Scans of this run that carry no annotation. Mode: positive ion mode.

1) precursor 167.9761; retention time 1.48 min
80.945(10) / 116.966(17) / 118.035(4) / 121.028(25) / 139.982(8) / 144.961(7) / 146.030(8) / 149.023(100) / 150.027(10)

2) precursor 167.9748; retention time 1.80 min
80.945(9) / 110.009(4) / 116.966(19) / 118.035(4) / 121.028(19) / 139.982(8) / 144.961(6) / 146.030(7) / 149.023(100) / 150.027(10) / 154.969(5)

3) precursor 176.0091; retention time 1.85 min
78.997(9) / 97.008(60) / 106.992(66) / 116.976(36) / 120.023(5) / 123.014(6) / 125.002(100) / 143.012(7) / 146.029(8) / 148.019(10) / 152.997(6) / 158.003(4)

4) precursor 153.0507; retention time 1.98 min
45.034(4) / 56.965(11) / 68.994(7) / 72.937(7) / 77.999(13) / 78.997(11) / 80.945(11) / 82.996(4) / 87.004(41) / 88.003(9) / 89.939(6) / 90.948(9) / 96.010(95) / 97.008(100) / 105.015(15) / 106.016(26) / 108.958(14) / 111.021(4) / 112.018(7) / 113.964(29) / 115.019(6) / 115.964(15) / 116.968(13) / 117.960(4) / 120.024(4) / 123.014(13) / 124.013(5) / 125.003(22) / 125.961(8) / 126.969(24) / 128.988(12) / 129.986(7) / 130.982(71) / 134.976(7) / 135.973(4) / 138.980(6)

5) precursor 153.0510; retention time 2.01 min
56.965(24) / 70.014(5) / 70.065(5) / 72.937(11) / 78.999(18) / 80.945(10) / 87.004(44) / 88.004(21) / 94.960(16) / 96.010(80) / 97.008(100) / 98.007(6) / 105.014(18) / 106.015(35) / 107.012(20) / 108.958(19) / 110.020(8) / 112.020(6) / 112.972(14) / 113.963(33) / 115.018(8) / 115.964(7) / 116.975(13) / 117.959(6) / 120.025(6) / 123.014(18) / 124.015(8) / 125.003(13) / 126.969(10) / 128.987(9) / 130.982(57) / 131.953(32) / 133.974(9) / 134.977(5) / 139.981(7) / 149.985(6)

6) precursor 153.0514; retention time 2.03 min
56.965(22) / 68.994(9) / 72.936(11) / 78.000(4) / 78.998(29) / 87.004(36) / 88.004(15) / 90.948(10) / 94.961(5) / 96.010(72) / 97.009(100) / 98.008(12) / 99.015(9) / 105.015(8) / 106.015(41) / 107.013(17) / 108.958(9) / 111.021(7) / 112.971(9) / 113.963(27) / 115.964(11) / 116.967(22) / 123.014(20) / 125.002(21) / 126.968(19) / 129.957(4) / 129.984(7) / 130.981(76) / 131.974(27) / 132.981(5) / 136.952(5) / 149.987(5)

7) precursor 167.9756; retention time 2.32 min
80.945(12) / 98.956(5) / 116.966(29) / 121.028(18) / 126.950(4) / 139.982(13) / 144.961(12) / 146.030(6) / 149.023(100) / 150.027(10)

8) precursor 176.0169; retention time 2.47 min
78.997(5) / 97.008(55) / 106.992(57) / 116.976(39) / 120.024(4) / 125.002(100) / 130.008(4) / 143.013(9) / 148.019(8) / 152.997(4)

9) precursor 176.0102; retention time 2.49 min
78.997(8) / 97.008(63) / 106.992(60) / 116.977(44) / 125.002(100) / 143.013(7) / 146.029(4) / 148.018(12) / 152.998(6)

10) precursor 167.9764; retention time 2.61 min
80.945(18) / 98.956(9) / 114.971(4) / 116.966(42) / 121.028(23) / 126.950(7) / 134.977(7) / 139.982(16) / 144.961(16) / 146.030(9) / 146.960(4) / 149.023(100) / 150.026(10) / 154.969(6) / 167.978(5)

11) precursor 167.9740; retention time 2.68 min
80.945(16) / 98.956(9) / 116.966(39) / 121.028(19) / 126.950(4) / 134.977(8) / 139.982(15) / 144.961(12) / 146.029(5) / 149.023(100) / 150.027(10) / 154.969(6)

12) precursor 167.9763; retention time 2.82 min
80.945(25) / 98.955(12) / 114.971(4) / 116.966(49) / 121.028(18) / 126.951(7) / 134.977(9) / 139.982(21) / 144.961(20) / 146.030(8) / 146.961(6) / 149.023(100) / 150.026(10) / 154.969(7) / 167.977(8)

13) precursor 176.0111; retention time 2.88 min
78.997(9) / 97.008(42) / 106.992(52) / 116.976(42) / 125.003(100) / 130.008(5) / 143.014(6) / 146.029(4) / 148.019(10) / 152.998(5) / 176.013(5)

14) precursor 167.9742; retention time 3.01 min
80.945(26) / 98.956(13) / 110.009(4) / 115.970(7) / 116.966(59) / 121.028(26) / 123.014(6) / 126.951(10) / 130.981(5) / 134.977(11) / 139.982(22) / 144.961(21) / 146.030(8) / 146.961(5) / 149.023(100) / 150.026(9) / 154.969(6) / 167.977(6)

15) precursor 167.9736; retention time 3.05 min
65.038(5) / 80.945(25) / 98.956(14) / 116.966(51) / 118.035(6) / 121.028(25) / 126.950(7) / 134.977(8) / 139.982(24) / 144.961(26) / 146.030(6) / 149.023(100) / 150.027(9) / 154.969(7) / 167.977(7)

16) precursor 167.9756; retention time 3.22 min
80.945(29) / 98.956(17) / 108.940(5) / 114.971(5) / 115.969(5) / 116.966(64) / 117.967(4) / 121.028(25) / 126.950(6) / 130.982(4) / 134.978(7) / 139.982(24) / 144.961(28) / 146.030(8) / 149.023(100) / 150.027(8) / 154.969(10) / 167.977(7)

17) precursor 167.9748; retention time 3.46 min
78.950(4) / 79.949(4) / 80.945(34) / 90.903(4) / 98.956(16) / 108.940(5) / 110.009(5) / 115.970(8) / 116.966(92) / 118.034(6) / 121.028(23) / 121.971(6) / 122.019(5) / 123.014(5) / 126.950(15) / 128.019(5) / 128.950(5) / 130.982(7) / 131.952(6) / 134.976(15) / 136.946(4) / 138.989(4) / 139.982(43) / 140.982(4) / 144.961(37) / 146.029(7) / 146.961(5) / 149.023(100) / 149.966(4) / 150.027(11) / 154.969(16) / 167.978(14)

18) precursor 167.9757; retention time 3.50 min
80.945(34) / 90.903(4) / 98.956(18) / 108.940(4) / 114.971(11) / 116.966(75) / 117.966(4) / 121.028(21) / 121.971(5) / 123.014(6) / 126.951(15) / 128.020(5) / 130.982(5) / 131.954(6) / 134.977(11) / 136.946(5) / 138.989(5) / 139.983(34) / 144.961(33) / 146.030(11) / 146.960(5) / 149.023(100) / 150.026(10) / 154.969(15) / 167.978(8)

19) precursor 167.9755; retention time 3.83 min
80.945(24) / 98.955(12) / 108.941(5) / 116.966(48) / 121.028(18) / 126.950(7) / 134.976(7) / 139.982(25) / 144.961(21) / 146.030(5) / 149.023(100) / 150.027(10) / 154.969(6) / 167.977(9)

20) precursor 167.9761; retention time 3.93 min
80.945(20) / 98.956(12) / 114.971(6) / 115.970(7) / 116.966(53) / 121.029(21) / 121.971(4) / 126.951(6) / 130.982(5) / 131.953(5) / 134.977(8) / 136.947(4) / 139.983(24) / 144.961(19) / 146.961(6) / 149.023(100) / 150.027(10) / 154.970(7) / 167.978(7)

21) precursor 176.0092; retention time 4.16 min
78.997(8) / 88.981(5) / 97.008(55) / 106.992(73) / 116.977(38) / 125.003(100) / 130.009(5) / 143.013(12) / 148.019(9) / 152.998(4)

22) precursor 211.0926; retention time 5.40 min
80.944(19) / 84.960(94) / 88.952(9) / 90.903(14) / 93.071(15) / 98.985(25) / 102.969(14) / 107.071(10) / 116.966(33) / 120.982(17) / 121.971(9) / 125.986(22) / 128.952(30) / 130.981(12) / 131.930(34) / 138.991(100) / 139.982(39) / 140.980(13) / 142.984(10) / 144.962(31) / 146.960(26) / 149.024(32) / 149.939(21) / 150.028(82) / 154.969(12) / 157.000(14) / 157.992(15) / 158.978(14) / 162.007(30) / 165.956(10) / 167.083(10) / 167.978(54) / 169.976(11) / 176.983(13) / 186.966(13) / 194.991(16)

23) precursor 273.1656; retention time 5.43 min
55.935(3) / 62.982(6) / 84.959(4) / 105.034(4) / 116.968(4) / 117.936(7) / 125.962(5) / 128.951(25) / 130.982(3) / 135.947(4) / 146.961(36) / 149.023(7) / 153.956(16) / 158.961(11) / 173.008(6) / 176.973(11) / 190.946(4) / 193.008(5) / 194.940(5) / 198.931(3) / 200.942(5) / 201.052(4) / 203.895(4) / 204.998(12) / 208.960(13) / 211.019(4) / 214.925(6) / 231.928(4) / 232.940(4) / 234.953(9) / 236.999(4) / 243.036(7) / 253.019(19) / 255.008(10) / 271.152(19) / 273.167(100)

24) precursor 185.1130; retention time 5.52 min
84.960(20) / 93.989(8) / 96.958(6) / 97.969(8) / 102.994(16) / 107.007(5) / 108.958(6) / 111.999(14) / 114.968(5) / 116.013(7) / 117.965(6) / 121.005(15) / 130.010(41) / 130.982(6) / 131.982(17) / 132.979(13) / 139.015(100) / 141.979(4) / 149.023(55) / 151.026(5) / 160.973(6) / 167.034(6)

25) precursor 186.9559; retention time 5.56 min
84.960(16) / 93.990(6) / 102.995(10) / 112.000(8) / 114.971(11) / 121.005(14) / 130.010(28) / 137.987(13) / 139.016(69) / 142.966(4) / 149.024(100) / 151.025(6) / 152.975(6) / 165.982(9) / 167.035(5)

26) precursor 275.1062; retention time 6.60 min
55.934(7) / 57.070(19) / 80.948(9) / 83.048(7) / 97.008(10) / 128.952(8) / 131.084(6) / 146.960(9) / 149.025(11) / 156.174(9) / 157.065(10) / 159.967(7) / 173.011(12) / 179.974(6) / 183.050(17) / 183.911(7) / 185.042(7) / 189.042(6) / 190.009(7) / 193.004(6) / 201.922(10) / 203.939(17) / 207.016(10) / 211.017(14) / 213.923(48) / 216.999(15) / 225.024(8) / 228.960(7) / 229.029(8) / 231.935(19) / 235.009(43) / 235.169(15) / 244.039(10) / 253.019(100) / 255.013(15) / 273.166(54)

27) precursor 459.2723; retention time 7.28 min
91.054(6) / 121.013(48) / 122.012(6) / 137.009(39) / 153.003(22) / 155.019(25) / 157.061(4) / 171.015(75) / 172.013(7) / 204.981(6) / 210.998(9) / 222.063(8) / 222.991(10) / 241.002(9) / 259.013(6) / 263.128(19) / 264.131(6) / 279.124(4) / 281.139(20) / 282.138(6) / 297.135(8) / 299.150(100) / 315.144(9) / 459.275(20)

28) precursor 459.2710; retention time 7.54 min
91.054(5) / 121.013(55) / 122.013(5) / 137.008(38) / 153.003(25) / 155.019(20) / 171.014(92) / 172.014(10) / 189.023(4) / 203.124(4) / 210.996(5) / 222.064(18) / 241.002(6) / 263.128(18) / 279.122(11) / 281.139(27) / 297.133(15) / 299.148(100) / 300.151(29) / 301.148(9) / 315.143(10) / 457.275(4) / 459.274(24)

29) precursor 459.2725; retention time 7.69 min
91.054(7) / 121.013(51) / 122.013(5) / 137.008(37) / 153.003(21) / 155.018(19) / 157.061(5) / 171.014(90) / 172.014(11) / 173.010(6) / 203.124(6) / 222.064(13) / 263.128(21) / 279.122(7) / 281.139(22) / 297.133(15) / 298.135(4) / 299.149(100) / 301.147(8) / 315.143(12) / 459.275(19)

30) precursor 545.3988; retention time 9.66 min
62.982(1) / 89.060(2) / 210.997(30) / 229.007(1) / 545.402(100)

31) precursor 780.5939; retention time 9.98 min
184.073(7) / 762.589(100) / 763.592(50) / 764.597(13) / 778.565(6) / 780.599(84)

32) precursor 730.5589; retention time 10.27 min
89.060(1) / 133.086(1) / 184.073(1) / 210.998(1) / 232.979(9) / 233.983(1) / 250.990(3) / 399.007(4) / 400.011(1) / 406.330(1) / 428.337(1) / 446.348(1) / 502.356(1) / 520.360(1) / 625.477(1) / 727.595(2) / 730.563(100)

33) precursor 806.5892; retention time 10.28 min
184.074(4) / 210.996(1) / 502.351(2) / 504.367(1) / 520.363(1) / 522.381(1) / 803.629(1) / 804.578(7) / 806.594(100)

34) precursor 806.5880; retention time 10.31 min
184.073(3) / 210.997(1) / 502.353(1) / 504.370(1) / 520.365(1) / 522.381(1) / 701.513(1) / 803.619(1) / 804.577(4) / 806.594(100)

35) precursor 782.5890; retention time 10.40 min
184.074(1) / 478.353(1) / 496.368(1) / 504.371(1) / 522.377(1) / 780.577(2) / 782.594(100)

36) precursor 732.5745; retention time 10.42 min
89.060(1) / 133.087(1) / 184.074(1) / 210.999(1) / 232.980(8) / 250.991(2) / 399.007(4) / 400.011(1) / 428.336(1) / 446.348(1) / 627.499(1) / 730.563(9) / 732.578(100)

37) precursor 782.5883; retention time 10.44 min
184.073(1) / 210.997(1) / 478.351(1) / 504.370(1) / 522.381(1) / 677.511(1) / 780.582(1) / 782.594(100)

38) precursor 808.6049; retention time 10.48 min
184.074(3) / 504.370(2) / 522.384(1) / 806.595(19) / 808.610(100)

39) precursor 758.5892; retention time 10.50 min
100.112(1) / 144.101(1) / 184.074(1) / 210.997(1) / 755.629(1) / 756.579(2) / 758.594(100)

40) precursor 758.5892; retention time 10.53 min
184.073(1) / 456.368(1) / 502.351(1) / 653.512(1) / 755.625(1) / 756.579(2) / 758.595(100)

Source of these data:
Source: Taonia atomaria
Mass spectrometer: LCMS-qTOF
Preparation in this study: Algal surface extracted for 5 seconds with methanol; analysed by LC-qTOF mass spectrometry.
Extract: methanol, 5 s surface rinse
Material: algal surface extract
Study: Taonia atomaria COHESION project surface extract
